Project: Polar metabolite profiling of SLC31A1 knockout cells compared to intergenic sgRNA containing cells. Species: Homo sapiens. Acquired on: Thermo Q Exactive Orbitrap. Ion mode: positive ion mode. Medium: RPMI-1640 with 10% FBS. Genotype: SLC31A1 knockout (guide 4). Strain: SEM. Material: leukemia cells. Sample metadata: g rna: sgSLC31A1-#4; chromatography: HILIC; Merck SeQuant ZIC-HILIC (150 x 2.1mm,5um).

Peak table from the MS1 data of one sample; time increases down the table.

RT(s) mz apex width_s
407 306.108 2.9e5 18
407 316.150 2.5e5 23
407 198.087 2.4e5 10
407 277.199 2.2e5 24
409 165.051 7.5e5 20
409 227.086 5.2e5 10
409 145.072 2.3e5 13
409 203.093 2.2e5 12
410 263.077 4.5e5 12
410 205.104 2.6e5 7
411 306.118 2.0e6 14
411 436.142 8.7e5 8
411 164.092 6.3e5 13
411 244.092 5.8e5 13
411 158.154 4.5e5 68
411 281.076 4.1e5 14
411 284.124 2.5e5 15
412 257.113 1.7e6 13
412 271.092 1.6e6 10
412 286.103 1.1e6 16
412 215.066 1.0e6 11
412 218.102 8.7e5 24
412 257.076 8.4e5 10
412 352.123 5.8e5 10
412 209.092 5.6e5 20
412 154.044 5.2e5 75
412 330.118 3.9e5 31
412 242.102 3.6e5 15
412 300.118 2.9e5 22
412 360.128 2.6e5 49
412 269.077 2.5e5 5
412 235.071 2.2e5 13
413 199.071 2.1e6 9
413 172.024 1.3e6 9
413 267.097 1.3e6 10
413 211.071 1.3e6 10
413 273.108 1.2e6 22
413 240.086 9.6e5 18
413 287.123 8.5e5 37
413 355.113 8.2e5 10
